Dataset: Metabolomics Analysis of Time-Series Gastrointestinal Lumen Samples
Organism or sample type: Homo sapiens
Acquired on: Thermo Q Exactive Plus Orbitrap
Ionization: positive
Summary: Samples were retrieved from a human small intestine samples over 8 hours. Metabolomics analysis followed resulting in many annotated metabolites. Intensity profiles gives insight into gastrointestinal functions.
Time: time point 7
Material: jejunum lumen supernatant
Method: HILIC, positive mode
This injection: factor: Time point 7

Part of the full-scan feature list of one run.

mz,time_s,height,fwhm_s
194.1089,419,8.1e5,3
211.1354,419,3.0e5,2
302.1511,419,2.5e5,2
214.1092,419,2.0e5,5
416.2320,419,1.9e5,2
263.1398,420,1.1e6,6
114.0917,420,1.0e6,4
399.2615,420,7.1e5,3
144.9826,420,4.7e5,32
149.0602,420,4.6e5,3
302.2083,420,3.1e5,3
167.0838,420,2.7e5,2
103.0545,420,1.8e6,3
359.2298,420,1.3e6,2
131.0495,420,5.0e5,2
438.2723,420,3.9e5,3
107.0494,420,3.3e5,3
425.2762,420,2.8e5,2
91.0544,420,2.4e5,3
428.1563,420,2.3e5,2
263.0770,420,2.0e5,4
173.1307,421,2.1e6,3
402.2011,421,1.2e6,2
127.1251,421,8.3e5,3
381.2114,421,6.8e5,2
429.1379,421,3.5e5,4
418.1750,421,2.8e5,3
424.2565,421,2.4e5,3
92.0372,421,2.4e5,3
109.0922,421,2.1e5,2
285.0588,421,1.9e5,1
452.2136,421,2.6e5,2
385.2455,421,2.4e5,3
421.2430,421,2.2e5,2
266.0755,422,1.1e6,2
288.1311,422,5.3e5,2
317.0853,422,3.7e5,2
332.2190,422,3.6e5,3
614.3316,422,3.1e5,2
308.1349,422,2.5e5,5
302.1465,422,5.0e5,2
615.4089,422,2.9e5,2
113.1076,423,1.9e6,29
333.0593,423,6.9e5,2
292.1749,423,4.9e5,2
226.1558,423,3.7e5,2
415.1010,423,3.1e5,1
112.8960,423,6.9e5,2
72.0810,423,6.3e5,10
139.1234,423,2.2e6,18
114.8930,423,2.4e5,2
280.8192,424,2.7e5,3
444.2827,424,2.6e5,2
88.0759,425,2.3e6,3
115.1233,425,1.1e6,4
330.1920,425,2.0e5,3
710.6560,425,2.0e5,3
375.2038,425,1.9e5,2
206.8865,425,1.1e6,4
542.7329,425,7.5e5,3
156.0425,425,6.7e5,4
124.9230,425,5.1e5,4
374.8095,425,4.5e5,4
626.6943,425,3.0e5,3
189.0529,425,3.0e5,4
424.2835,425,2.0e5,8
794.6163,425,1.9e5,3
628.6924,425,1.9e5,3
234.1260,425,1.9e5,4
252.0463,426,2.2e6,4
458.7712,426,7.5e5,3
86.0962,426,3.8e5,3
460.7694,426,2.7e5,3
214.1447,426,4.9e5,3
214.0296,426,4.1e5,6
208.8849,426,2.3e5,4
263.1398,427,5.2e5,2
102.1280,427,1.3e6,4
291.9759,427,3.7e5,3
375.9375,427,3.0e5,2
208.0143,428,2.4e6,3
377.0651,428,2.0e5,2
141.1588,428,1.3e6,3
218.0771,428,1.0e6,2
399.2614,428,6.2e5,4
437.2172,428,3.9e5,3
95.1532,428,3.9e5,2
475.1733,428,2.4e5,3
302.0385,428,2.0e5,3
75.1000,429,1.4e6,2
88.1123,429,6.7e5,23
102.1280,430,1.4e6,4
115.1233,430,1.2e6,5
182.0583,430,9.1e5,3
116.1073,430,7.2e5,16
122.0637,430,5.7e5,3
191.0322,430,2.4e5,3
145.1056,430,2.3e6,3
88.0759,430,2.3e6,5
214.0367,430,2.8e5,2
114.8930,430,2.2e5,5
112.8960,431,5.4e5,5
202.1556,431,2.7e5,2
214.1023,431,9.1e5,28
333.0593,431,3.5e5,4
302.2082,432,1.2e6,3
72.0810,432,6.8e5,7
340.1642,432,3.9e5,3
346.2344,432,2.0e5,3
560.3079,432,2.0e5,2
258.1094,433,6.7e5,3
126.0665,433,2.2e5,3
88.0759,433,2.4e6,4
295.1662,433,2.6e5,2
228.0870,433,2.2e5,3
118.0654,434,2.0e6,5
72.0810,434,7.2e5,3
134.1179,434,4.1e5,22
288.1926,434,4.0e5,3
345.2141,435,3.0e5,2
260.1519,435,1.9e5,18
100.1123,436,5.9e5,19
130.0866,436,1.2e6,2
116.1073,436,8.5e5,6
206.1363,436,4.0e5,3
214.0365,436,2.6e5,2
85.0286,436,2.5e5,3
102.1280,437,1.5e6,10
126.1368,437,5.8e5,1
96.1595,437,2.3e5,2
128.1404,438,5.0e5,3
149.1251,438,4.3e5,3
64.1031,438,2.4e5,3
122.0815,438,2.0e5,5
126.1369,438,1.3e6,2
185.1964,438,9.8e5,4
317.0853,438,3.1e5,4
66.1157,438,2.6e5,3
431.2876,438,2.3e5,2
88.0759,439,2.4e6,7
141.0007,439,2.0e6,14
214.1453,439,4.3e5,10
176.0663,439,3.9e5,4
196.0238,439,2.3e5,3
69.0701,439,2.0e5,2
369.1166,439,1.1e6,3
141.1588,439,1.1e6,3
385.0905,439,4.5e5,2
300.1926,439,4.3e5,2
95.1532,439,4.2e5,3
287.0746,439,3.2e5,3
251.1375,439,2.0e5,6
115.0869,440,7.8e5,3
214.1500,440,4.2e5,6
399.2613,440,3.2e5,3
244.0800,440,2.2e5,4
322.0557,440,6.2e5,2
284.0998,441,1.8e6,2
115.1233,441,1.6e6,8
456.2828,441,1.1e6,3
306.0817,441,8.2e5,3
478.2648,441,6.7e5,2
152.0571,441,6.1e5,2
88.0759,441,2.3e6,2
116.1073,441,9.9e5,6
72.0810,441,8.0e5,6
62.0603,442,1.3e6,2
128.1469,442,3.5e5,5
144.1023,443,7.1e5,3
116.1073,443,8.9e5,2
74.1086,443,3.3e5,2
214.0369,443,1.9e5,3
237.1242,444,5.0e5,3
74.0940,444,3.7e5,9
102.1280,444,1.5e6,5
246.0957,444,5.6e5,3
224.1136,444,4.7e5,3
112.0953,444,3.6e5,32
281.1504,444,3.5e5,3
129.1217,445,2.0e6,2
83.0606,445,5.2e5,4
317.0852,445,3.9e5,3
118.0656,446,1.5e6,3
88.1123,446,6.8e5,3
260.1520,446,2.0e5,29
129.1218,446,1.7e6,3
116.1073,446,1.1e6,3
87.0919,448,3.2e5,40
72.0810,448,8.4e5,5
74.0847,449,3.8e5,19
88.0759,450,2.4e6,8
115.1233,450,1.7e6,13
373.2456,450,2.4e5,2
217.1552,450,1.5e6,3
88.1123,450,6.8e5,8
83.0606,450,5.0e5,2
102.1280,451,1.6e6,9
214.1458,452,4.7e5,11
194.0228,452,3.0e5,3
218.1506,452,2.5e5,4
